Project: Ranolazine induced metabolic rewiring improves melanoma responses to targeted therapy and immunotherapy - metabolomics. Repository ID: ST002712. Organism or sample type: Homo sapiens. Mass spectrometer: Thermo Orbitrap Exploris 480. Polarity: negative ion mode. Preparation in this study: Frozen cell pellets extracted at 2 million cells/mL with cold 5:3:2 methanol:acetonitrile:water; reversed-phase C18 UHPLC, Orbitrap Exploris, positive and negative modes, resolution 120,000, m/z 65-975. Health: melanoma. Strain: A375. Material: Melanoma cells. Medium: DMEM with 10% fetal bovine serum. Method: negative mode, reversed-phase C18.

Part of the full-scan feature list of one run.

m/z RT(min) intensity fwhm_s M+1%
386.943 0.85 1.1e5 6 -
370.935 0.85 8.6e4 8 -
71.014 0.85 8.6e4 1 -
372.927 0.85 7.2e4 6 -
558.902 0.85 6.8e4 6 -
240.947 0.85 5.0e4 8 -
526.897 0.86 1.3e5 8 -
610.916 0.86 7.7e4 8 -
676.888 0.86 7.1e4 5 -
575.914 0.86 5.7e4 3 -
84.991 0.86 7.2e5 2 -
80.917 0.87 5.6e4 10 -
157.123 0.87 6.7e5 2 -
382.956 0.87 2.8e5 16 -
474.941 0.87 1.9e5 9 -
488.920 0.87 1.2e5 12 -
406.917 0.87 9.8e4 13 -
482.871 0.87 5.5e4 6 -
492.907 0.87 5.5e4 6 -
376.907 0.88 1.4e5 8 -
564.874 0.88 8.7e4 8 -
528.913 0.88 8.4e4 4 -
446.910 0.88 7.8e4 9 -
354.904 0.88 5.7e4 8 -
270.942 0.88 4.1e5 10 -
310.935 0.88 2.2e5 9 -
97.041 0.88 2.2e5 27 -
94.981 0.88 1.4e5 16 -
458.910 0.88 1.3e5 7 -
248.939 0.88 1.1e5 13 -
498.902 0.88 7.1e4 8 -
586.898 0.88 5.5e4 4 -
272.958 0.88 4.6e5 11 -
354.961 0.88 4.5e5 12 -
162.960 0.88 2.5e5 10 -
182.989 0.88 1.7e5 12 -
378.922 0.88 1.3e5 10 -
296.919 0.88 1.0e5 9 -
416.899 0.88 7.7e4 7 -
522.864 0.88 6.7e4 6 -
246.960 0.88 6.6e4 12 -
420.933 0.89 2.5e5 11 -
100.986 0.89 2.2e5 11 -
632.862 0.89 7.9e4 7 -
594.885 0.89 7.4e4 4 -
436.907 0.89 6.2e4 7 -
172.958 0.89 6.1e4 3 -
268.924 0.89 5.9e4 9 -
460.925 0.89 1.4e5 9 -
74.962 0.89 5.2e4 4 -
228.932 0.90 2.1e5 9 -
392.938 0.90 1.9e5 8 -
164.978 0.90 1.1e5 10 -
294.904 0.90 6.5e4 7 -
334.896 0.90 6.8e4 6 -
227.401 0.91 1.3e5 4 -
444.894 0.91 8.9e4 9 -
286.916 0.91 7.3e4 10 -
190.955 0.91 3.5e5 11 -
244.963 0.91 8.9e4 8 -
550.858 0.91 6.2e4 7 -
144.975 0.91 5.6e4 7 -
338.930 0.92 2.5e5 10 -
300.953 0.92 2.5e5 18 -
256.927 0.92 1.5e5 9 -
220.945 0.92 1.1e5 10 -
258.942 0.92 1.1e5 14 -
288.932 0.92 8.5e4 10 -
512.882 0.92 6.2e4 7 -
188.939 0.92 1.1e5 9 -
71.014 0.92 8.6e4 6 -
84.991 0.93 6.7e5 3 -
218.950 0.93 1.9e5 19 -
84.991 0.94 6.1e5 1 -
262.929 0.94 6.1e4 10 -
158.939 0.94 5.1e4 4 -
408.933 0.95 5.7e4 15 -
127.040 0.96 8.8e4 53 -
84.991 0.97 5.4e5 3 -
142.020 0.97 5.8e5 4 -
227.399 0.98 1.3e5 4 -
340.945 0.98 1.5e5 16 -
75.009 0.99 4.3e5 2 -
227.401 1.00 9.2e4 2 -
368.940 1.00 7.1e4 26 -
399.980 1.01 5.3e4 19 -
75.009 1.02 4.5e5 8 -
121.030 1.02 2.6e5 10 -
143.108 1.02 2.5e5 47 -
267.074 1.03 2.4e5 2 11
99.009 1.04 7.6e4 9 -
201.026 1.05 1.9e5 12 8
282.084 1.05 5.1e4 2 -
317.977 1.05 1.0e5 39 -
227.401 1.07 8.6e4 3 -
283.029 1.07 6.1e4 9 -
142.020 1.07 5.0e5 5 -
84.991 1.07 3.8e5 2 -
286.937 1.09 5.1e4 26 -
121.030 1.10 2.5e5 6 -
